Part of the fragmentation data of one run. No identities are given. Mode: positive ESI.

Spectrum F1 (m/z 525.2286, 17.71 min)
mz_array = [177.056, 178.059, 145.028, 163.043, 219.068, 103.051, 221.091, 463.256, 397.087]
intensity_array = [999, 128, 122, 72, 49, 48, 38, 37, 36]

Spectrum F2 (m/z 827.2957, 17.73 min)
mz_array = [315.088, 316.086, 219.055, 776.484]
intensity_array = [999, 275, 51, 46]

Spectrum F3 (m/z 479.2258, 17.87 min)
mz_array = [147.045, 349.106, 121.031, 323.136, 353.095, 148.049, 461.267, 350.112, 107.048, 242.234]
intensity_array = [999, 177, 149, 93, 93, 67, 66, 65, 54, 52]

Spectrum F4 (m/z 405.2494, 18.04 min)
mz_array = [205.086, 299.200, 191.072, 257.178, 206.091, 229.159, 219.099, 300.203, 243.169, 317.206, 71.052, 271.204, 187.080, 201.106, 244.210, 147.083, 161.103, 178.056, 389.336, 173.108]
intensity_array = [999, 175, 143, 111, 108, 92, 88, 87, 85, 76, 72, 65, 61, 61, 56, 51, 49, 49, 49, 48]

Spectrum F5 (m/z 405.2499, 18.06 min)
mz_array = [205.087, 299.200, 229.160, 206.089, 219.103, 189.092, 191.069, 243.164, 257.186, 215.138, 161.095, 317.207, 300.200, 187.075, 229.122, 192.081, 187.104, 201.126, 175.115, 201.091, 71.050, 177.056, 271.231, 230.159, 175.072, 318.201, 216.145, 244.172, 89.060, 258.192, 188.119, 220.117, 301.213, 230.126, 188.079, 273.238]
intensity_array = [999, 314, 201, 174, 157, 134, 125, 118, 106, 102, 93, 87, 78, 73, 61, 60, 56, 56, 56, 53, 51, 50, 46, 45, 43, 38, 36, 35, 34, 34, 32, 31, 30, 29, 27, 27]

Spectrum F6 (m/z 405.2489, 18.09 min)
mz_array = [205.086, 299.200, 229.156, 191.070, 206.091, 219.103, 215.140, 257.192, 161.096, 243.173, 317.211, 71.048, 243.142, 201.128, 187.074, 300.208, 201.090, 189.092, 271.205, 281.190, 187.106, 318.213, 244.174, 230.160, 175.111, 177.052, 216.147, 233.116, 173.091, 261.139, 272.215, 258.191, 175.072, 147.078, 231.131, 273.216]
intensity_array = [999, 220, 124, 117, 116, 102, 96, 95, 85, 78, 78, 58, 55, 51, 49, 44, 36, 35, 33, 31, 30, 28, 25, 23, 22, 21, 21, 21, 19, 19, 18, 17, 17, 14, 14, 14]

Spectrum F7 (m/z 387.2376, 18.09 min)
mz_array = [205.086, 191.071, 161.095, 187.073, 187.110, 71.049, 229.159, 215.142, 201.132, 299.201, 159.084, 219.104, 206.092, 257.195, 189.091, 173.098, 215.102, 243.136, 229.119, 233.116, 230.164, 175.111, 147.084, 162.098, 177.049, 175.076, 165.054, 201.090, 231.141, 283.186, 216.150, 244.169, 281.189, 173.064, 190.097]
intensity_array = [999, 260, 258, 163, 156, 148, 147, 128, 122, 113, 107, 105, 104, 102, 94, 90, 84, 80, 60, 60, 58, 56, 53, 49, 45, 42, 38, 34, 34, 34, 34, 31, 30, 28, 28]

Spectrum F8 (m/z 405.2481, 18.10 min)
mz_array = [205.086, 299.201, 191.071, 229.157, 219.101, 206.089, 161.094, 243.174, 317.213, 257.190, 215.142, 187.076, 71.049, 189.090, 271.207, 300.207, 215.106, 175.111, 201.124, 201.091, 173.095, 230.163, 281.188, 159.084, 187.110, 192.072, 233.113, 258.192, 318.215, 244.181, 202.135, 273.223, 207.092, 177.054, 220.101, 89.060]
intensity_array = [999, 231, 126, 120, 117, 113, 96, 91, 85, 72, 66, 61, 59, 51, 47, 41, 38, 37, 34, 33, 32, 32, 29, 22, 21, 19, 19, 19, 17, 17, 14, 14, 13, 12, 12, 12]

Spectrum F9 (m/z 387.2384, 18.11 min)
mz_array = [205.086, 161.096, 191.070, 215.144, 206.092, 187.073, 187.111, 201.128, 219.101, 299.197, 229.124, 229.159, 189.096, 173.095, 257.186, 189.126, 162.096, 215.106, 175.111, 201.091, 243.161, 243.197, 175.077, 258.206, 159.083, 147.082, 192.069, 271.204, 71.051, 220.098, 281.183, 202.129, 177.060, 283.172, 133.068, 300.249]
intensity_array = [999, 209, 207, 172, 171, 143, 133, 130, 98, 98, 97, 92, 64, 63, 61, 57, 57, 56, 53, 51, 51, 51, 48, 45, 44, 43, 37, 35, 34, 32, 32, 31, 30, 29, 28, 28]

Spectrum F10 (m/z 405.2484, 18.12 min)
mz_array = [205.087, 299.202, 191.071, 206.091, 243.174, 229.161, 219.104, 215.141, 317.212, 257.190, 161.097, 300.205, 71.049, 187.106, 215.106, 189.091, 187.077, 271.204, 201.127, 229.126, 173.094, 201.095, 230.159, 175.111, 318.210, 244.176, 258.194, 261.147, 177.056, 189.119, 273.218, 207.089, 225.124, 281.195, 220.101, 147.081]
intensity_array = [999, 264, 136, 115, 110, 110, 89, 87, 81, 81, 74, 56, 56, 50, 49, 49, 46, 46, 42, 40, 35, 35, 35, 33, 32, 28, 27, 25, 25, 22, 20, 19, 19, 19, 18, 16]

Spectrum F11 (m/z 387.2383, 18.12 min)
mz_array = [205.088, 161.099, 191.070, 229.154, 206.090, 215.143, 219.101, 201.128, 187.105, 299.198, 159.079, 173.099, 257.189, 71.049, 187.074, 243.137, 215.106, 147.080, 175.111, 300.203, 189.094, 201.089, 71.089, 230.165, 281.197, 190.100, 173.062, 227.144, 133.066, 137.130, 162.102, 258.200, 213.130, 185.094, 224.148, 225.127]
intensity_array = [999, 239, 171, 164, 150, 150, 128, 121, 116, 116, 112, 105, 101, 98, 95, 79, 72, 70, 68, 58, 53, 53, 43, 42, 41, 36, 35, 34, 31, 30, 30, 30, 28, 27, 26, 26]

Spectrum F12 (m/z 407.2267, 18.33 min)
mz_array = [221.081, 315.199, 203.068, 333.204, 259.130, 205.084, 316.203, 222.083, 207.066, 217.081, 245.119, 235.102, 273.183, 189.056, 287.198, 389.235, 206.087, 231.153, 231.099, 163.040, 334.216, 204.078, 219.098, 269.213, 223.085, 189.089, 181.048, 249.140, 177.083, 193.121, 191.073, 71.084, 317.197, 236.096]
intensity_array = [999, 639, 503, 328, 214, 198, 196, 167, 139, 136, 124, 112, 112, 104, 103, 82, 76, 71, 70, 69, 69, 67, 65, 62, 62, 61, 54, 53, 51, 51, 50, 48, 48, 47]

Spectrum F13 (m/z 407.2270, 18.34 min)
mz_array = [221.082, 315.195, 203.071, 333.203, 222.087, 231.107, 235.092, 334.210, 259.131, 207.065, 316.209, 217.088, 389.233, 287.192, 245.154, 75.041, 189.054, 204.072, 217.120, 245.126, 205.087, 269.182, 273.191, 299.193, 191.069, 277.135, 177.096, 390.274, 288.205, 297.178, 298.185, 271.203, 181.059, 246.135, 244.187, 97.113]
intensity_array = [999, 639, 475, 244, 158, 113, 112, 107, 103, 96, 95, 88, 86, 73, 70, 70, 66, 62, 58, 58, 55, 48, 45, 44, 39, 37, 35, 34, 34, 33, 32, 31, 31, 31, 30, 30]

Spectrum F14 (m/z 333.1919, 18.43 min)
mz_array = [203.071, 189.057, 221.082, 217.088, 315.192, 204.074, 207.068, 71.085, 316.190, 205.079, 235.097, 190.054, 333.189, 301.278, 227.133]
intensity_array = [999, 433, 318, 288, 252, 99, 82, 79, 75, 72, 72, 65, 58, 53, 52]

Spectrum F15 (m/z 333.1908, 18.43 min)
mz_array = [203.071, 189.054, 217.087, 221.081, 315.203, 207.066, 235.098, 204.073, 316.196, 175.074, 205.075, 229.147, 163.043, 71.083, 219.252, 218.092, 190.059, 222.090, 222.235]
intensity_array = [999, 390, 295, 272, 262, 125, 120, 114, 72, 68, 48, 45, 41, 40, 39, 38, 35, 35, 35]

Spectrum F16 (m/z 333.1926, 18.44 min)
mz_array = [203.071, 221.081, 189.057, 315.193, 217.083, 207.070, 204.077, 316.204, 71.087, 190.061, 217.127, 222.112, 235.096, 222.078, 223.090, 236.081, 181.049, 205.085, 175.079, 176.047, 208.069, 231.103, 163.039, 258.146]
intensity_array = [999, 330, 279, 257, 232, 136, 111, 73, 69, 56, 53, 46, 46, 39, 35, 33, 31, 30, 28, 28, 24, 24, 24, 24]

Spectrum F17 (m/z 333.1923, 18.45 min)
mz_array = [203.070, 221.083, 189.053, 315.195, 207.066, 217.088, 204.082, 316.202, 235.097, 71.086, 231.100, 163.042, 222.088, 191.062, 205.081, 93.067, 203.169, 175.054, 190.061, 173.070, 165.096, 295.157, 258.115, 193.046]
intensity_array = [999, 340, 323, 206, 135, 120, 98, 95, 57, 48, 44, 43, 41, 39, 36, 29, 27, 27, 27, 24, 22, 22, 21, 20]

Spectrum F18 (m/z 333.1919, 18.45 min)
mz_array = [203.071, 189.054, 221.080, 315.198, 217.089, 207.067, 204.077, 222.082, 316.200, 231.109, 235.098, 190.062, 175.080, 71.085, 257.120, 69.073, 163.042, 249.102, 161.061, 218.097, 314.173, 145.029, 226.092, 259.163, 208.100, 201.055, 248.202]
intensity_array = [999, 464, 341, 236, 211, 187, 115, 103, 54, 49, 47, 46, 38, 35, 32, 32, 28, 26, 25, 23, 21, 19, 19, 19, 18, 17, 17]

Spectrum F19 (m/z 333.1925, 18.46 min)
mz_array = [203.071, 189.056, 221.081, 315.196, 217.085, 207.064, 204.074, 235.096, 222.085, 71.083, 316.204, 231.104, 287.211, 175.041, 190.061, 191.076, 205.088, 218.096, 273.184, 208.060, 236.096, 163.043, 109.104, 177.058, 203.150, 177.102, 83.090, 257.115, 233.024, 217.172, 167.137, 245.163]
intensity_array = [999, 464, 280, 278, 172, 160, 147, 116, 74, 59, 55, 49, 45, 42, 39, 39, 38, 36, 36, 35, 29, 28, 23, 23, 21, 21, 20, 20, 19, 18, 18, 18]

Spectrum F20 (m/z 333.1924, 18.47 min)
mz_array = [203.071, 189.055, 221.082, 315.192, 217.091, 207.065, 204.074, 316.201, 190.055, 71.085, 235.105, 231.098, 222.089, 205.081, 190.083, 191.070, 163.035, 175.086, 236.094, 219.095, 218.088, 257.115, 258.121, 219.052, 313.224, 259.138, 208.079, 231.155, 317.187, 147.083, 163.069, 91.057, 247.227, 119.045, 133.072, 69.066]
intensity_array = [999, 390, 370, 282, 175, 173, 155, 93, 67, 54, 46, 44, 41, 40, 36, 34, 33, 31, 30, 28, 26, 25, 25, 23, 22, 22, 21, 21, 19, 19, 19, 18, 18, 18, 18, 17]

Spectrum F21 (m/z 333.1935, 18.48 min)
mz_array = [203.071, 221.081, 189.056, 315.195, 217.087, 207.065, 204.076, 316.196, 235.096, 190.060, 222.081, 205.085, 163.040, 71.086, 218.086, 229.082, 231.097, 317.224, 175.039, 109.102, 175.074, 181.050, 177.090, 161.056, 231.135, 259.132, 211.805, 201.060, 191.073, 236.098, 257.111, 249.107, 287.222, 245.112, 127.061]
intensity_array = [999, 369, 336, 292, 204, 133, 117, 99, 61, 60, 59, 54, 52, 51, 47, 33, 32, 30, 27, 24, 24, 23, 22, 21, 19, 18, 17, 17, 16, 16, 16, 16, 15, 14, 14]

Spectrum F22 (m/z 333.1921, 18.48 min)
mz_array = [203.071, 189.057, 221.081, 315.196, 217.083, 207.063, 204.075, 235.093, 222.083, 316.198, 190.061, 208.068, 181.059, 218.091, 231.097, 287.199, 205.081, 236.095, 165.055, 231.134, 71.087, 189.116, 243.113, 161.048, 175.071, 297.166, 177.090, 257.128, 144.939, 163.036, 195.072, 245.114, 119.088, 258.119, 313.179, 175.169]
intensity_array = [999, 477, 390, 318, 252, 147, 104, 101, 82, 72, 66, 62, 42, 40, 40, 40, 36, 33, 31, 28, 27, 26, 25, 23, 23, 22, 20, 20, 19, 19, 19, 19, 19, 17, 17, 17]

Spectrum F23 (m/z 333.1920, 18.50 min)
mz_array = [203.071, 189.054, 221.081, 217.085, 315.195, 204.074, 207.065, 235.096, 222.084, 71.086, 316.199, 218.087, 257.121, 231.098, 190.058, 205.077, 181.051, 177.075, 185.121, 175.037, 333.196, 69.074, 235.159, 208.065, 121.118, 232.132, 239.156, 191.079, 221.162, 229.080, 243.100]
intensity_array = [999, 426, 305, 241, 231, 150, 139, 116, 86, 69, 54, 51, 45, 38, 37, 37, 27, 26, 24, 24, 23, 22, 21, 21, 19, 19, 19, 19, 17, 17, 17]

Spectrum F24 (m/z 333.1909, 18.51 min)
mz_array = [203.071, 221.081, 189.056, 315.197, 217.084, 204.072, 207.066, 222.087, 235.097, 190.057, 316.194, 163.038, 95.089, 208.068, 205.085, 175.080, 257.116, 157.057, 231.107, 273.146, 177.056, 71.084, 197.109, 201.057, 105.087, 219.098, 273.203, 317.212, 181.103, 313.182, 119.084, 123.131, 191.056]
intensity_array = [999, 377, 349, 300, 233, 165, 148, 68, 65, 60, 57, 56, 47, 47, 39, 36, 34, 33, 33, 33, 31, 28, 27, 26, 25, 25, 24, 24, 24, 24, 23, 23, 23]

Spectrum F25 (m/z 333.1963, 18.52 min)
mz_array = [203.073, 189.052, 221.082, 315.195, 217.087, 204.074, 235.109, 207.065, 203.131, 257.107, 175.074, 316.204, 190.060, 314.179, 241.902, 163.036, 232.110, 175.035, 219.090, 222.077, 208.067, 195.092, 231.107, 202.162, 205.084, 210.087, 253.188]
intensity_array = [999, 466, 327, 294, 243, 187, 152, 133, 103, 61, 57, 55, 49, 41, 38, 37, 35, 33, 33, 33, 32, 31, 31, 30, 30, 30, 29]

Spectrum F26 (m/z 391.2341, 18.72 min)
mz_array = [193.086, 376.258, 303.190, 194.090, 69.070, 377.267, 191.063, 111.119, 304.200, 155.103, 308.197, 71.049, 173.136, 321.208, 163.090]
intensity_array = [999, 295, 152, 138, 136, 91, 88, 70, 60, 45, 44, 43, 43, 43, 42]

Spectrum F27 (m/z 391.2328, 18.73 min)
mz_array = [193.086, 376.259, 69.069, 303.192, 194.095, 191.072, 147.081, 304.198, 285.190, 69.090, 111.119, 303.288, 302.176]
intensity_array = [999, 260, 181, 170, 105, 97, 73, 63, 57, 56, 42, 42, 39]

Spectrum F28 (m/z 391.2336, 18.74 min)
mz_array = [193.086, 69.070, 376.265, 194.094, 303.193, 303.239, 111.118, 89.058, 175.074, 304.206, 147.082, 191.061, 285.186, 173.125, 377.265, 161.087, 112.119, 173.058, 292.284]
intensity_array = [999, 171, 142, 105, 87, 73, 65, 50, 45, 44, 44, 42, 33, 32, 28, 27, 26, 25, 24]

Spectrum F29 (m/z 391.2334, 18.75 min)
mz_array = [193.084, 69.070, 376.259, 303.199, 111.120, 376.311, 194.092, 175.077, 304.201, 89.060, 195.120, 191.071]
intensity_array = [999, 198, 186, 120, 79, 75, 70, 59, 55, 54, 35, 29]

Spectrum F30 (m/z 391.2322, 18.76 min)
mz_array = [193.086, 69.070, 376.265, 303.197, 194.091, 111.116, 285.181, 89.061, 207.105, 175.074, 304.193, 191.075, 112.112, 192.074, 257.190, 161.047, 219.105, 147.081]
intensity_array = [999, 304, 239, 173, 146, 109, 108, 86, 67, 55, 50, 38, 35, 35, 35, 34, 34, 31]

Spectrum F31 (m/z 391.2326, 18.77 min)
mz_array = [193.087, 69.070, 303.190, 194.089, 376.259, 111.117, 191.074, 175.077, 173.059, 304.193, 285.185, 207.103, 219.107, 147.081, 229.122, 171.097, 205.084, 145.068, 89.065]
intensity_array = [999, 320, 186, 136, 106, 105, 72, 63, 58, 50, 43, 40, 39, 33, 33, 28, 28, 27, 26]

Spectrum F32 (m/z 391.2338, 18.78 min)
mz_array = [193.086, 69.071, 303.197, 376.261, 111.116, 194.088, 304.197, 175.074, 191.071, 207.103, 201.088, 89.062, 133.109, 175.128, 112.125, 153.054, 268.094]
intensity_array = [999, 285, 270, 263, 130, 114, 113, 90, 87, 57, 54, 50, 46, 45, 41, 40, 39]

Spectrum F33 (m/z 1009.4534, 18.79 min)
mz_array = [973.478, 163.041, 974.472, 479.245, 991.480, 495.242, 975.466, 992.526, 480.241, 497.249, 299.199, 657.271, 991.588, 975.582, 315.194, 992.422, 333.221, 513.247, 993.493, 315.251, 793.427, 658.326, 812.496, 498.242, 641.268, 672.626, 383.103, 514.248, 812.431, 794.410, 189.140, 811.455, 89.046]
intensity_array = [999, 988, 532, 388, 250, 230, 179, 175, 170, 152, 137, 125, 124, 106, 98, 88, 77, 70, 66, 65, 64, 60, 57, 52, 50, 49, 48, 48, 47, 46, 45, 45, 44]

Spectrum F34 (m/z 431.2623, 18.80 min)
mz_array = [205.088, 97.067, 283.134, 191.068, 187.071, 206.103, 300.215, 123.048, 219.102, 299.210, 257.196, 161.102, 243.165, 189.107, 201.088, 229.158, 395.260, 262.152, 317.211, 284.125, 215.151, 217.178]
intensity_array = [999, 307, 216, 145, 144, 134, 112, 108, 100, 83, 79, 78, 76, 73, 73, 70, 69, 67, 61, 59, 52, 52]

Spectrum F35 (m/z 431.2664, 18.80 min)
mz_array = [205.086, 97.066, 299.204, 206.091, 161.097, 187.079, 283.135, 243.172, 317.209, 191.071, 69.068, 219.104, 257.190, 395.248, 297.139, 229.157, 123.042, 301.145, 396.296, 243.131, 284.144, 258.198, 215.144, 275.212, 130.992, 180.102, 353.292, 93.071, 230.280, 137.086, 224.089, 404.373]
intensity_array = [999, 298, 163, 139, 134, 133, 130, 120, 119, 115, 108, 101, 101, 71, 63, 62, 58, 50, 50, 48, 46, 45, 43, 43, 43, 40, 40, 39, 37, 37, 36, 36]

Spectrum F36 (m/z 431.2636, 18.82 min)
mz_array = [205.086, 97.068, 283.132, 206.091, 299.204, 191.071, 395.254, 69.071, 219.099, 187.074, 317.210, 161.098, 229.161, 123.045, 284.136, 98.067, 396.274, 243.139, 201.095, 300.212, 413.278, 133.059, 379.726, 151.038, 177.062, 261.148, 79.052, 273.231, 229.112, 318.260, 163.140, 315.250, 189.089, 215.140, 175.110, 217.187]
intensity_array = [999, 195, 184, 160, 158, 150, 113, 112, 99, 83, 79, 71, 65, 56, 54, 50, 49, 40, 37, 30, 27, 27, 27, 25, 25, 24, 23, 23, 23, 23, 22, 22, 22, 22, 21, 21]

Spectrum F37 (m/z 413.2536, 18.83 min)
mz_array = [205.086, 283.134, 187.074, 206.084, 191.072, 69.069, 219.101, 97.064, 299.200, 395.252, 123.042, 161.095, 229.154, 201.124, 398.249, 297.150, 284.133, 147.077, 243.169, 189.090, 206.157, 241.136, 398.300, 162.124, 215.144, 243.138, 300.202, 107.081, 149.089, 324.922, 258.084, 177.055, 244.128, 269.118]
intensity_array = [999, 313, 188, 184, 169, 158, 158, 150, 131, 128, 123, 109, 102, 99, 92, 91, 84, 80, 73, 62, 57, 57, 55, 54, 54, 53, 53, 52, 52, 52, 51, 50, 49, 47]

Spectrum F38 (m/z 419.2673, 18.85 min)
mz_array = [205.087, 317.209, 299.200, 206.091, 191.071, 219.102, 85.065, 271.200, 161.095, 215.145, 229.168, 257.190, 201.093, 243.181, 243.147, 133.061, 300.206]
intensity_array = [999, 189, 171, 140, 129, 124, 116, 108, 102, 73, 72, 57, 51, 47, 45, 40, 38]

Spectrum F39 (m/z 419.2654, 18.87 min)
mz_array = [205.087, 85.065, 219.102, 206.091, 299.201, 317.206, 191.071, 161.094, 229.156, 243.176, 201.112, 261.189, 229.121, 57.069, 220.108, 187.103, 177.057, 215.127, 257.200, 189.093, 300.205, 71.086, 313.164, 318.213, 271.206, 301.218, 261.147, 230.167, 141.075, 205.177, 238.164]
intensity_array = [999, 207, 166, 158, 151, 142, 142, 104, 82, 56, 55, 51, 50, 47, 47, 45, 44, 43, 43, 41, 37, 35, 35, 31, 31, 31, 28, 27, 26, 26, 25]

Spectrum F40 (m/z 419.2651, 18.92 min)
mz_array = [205.087, 85.063, 191.073, 206.090, 317.212, 299.205, 161.097, 219.105, 229.160, 243.175, 257.189, 313.183, 187.074, 201.092, 243.135, 215.144, 300.205, 229.124, 221.086, 207.064, 273.226, 175.111, 215.110, 86.069, 247.095, 71.047, 147.076, 258.196, 189.093, 318.217, 233.116, 261.149, 203.149, 271.206, 231.142, 230.164]
intensity_array = [999, 148, 117, 107, 92, 92, 86, 83, 69, 65, 55, 47, 45, 42, 42, 41, 40, 39, 37, 36, 36, 33, 31, 30, 29, 26, 26, 25, 24, 24, 23, 23, 22, 22, 19, 18]

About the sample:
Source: Eremophila rugosa
Instrument: micrOTOF-Q II
Material: leaf extract
Phylogenetic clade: h14
Setting: eremean
Study: Plant tribe Myoporeae: 291 species and subspecies
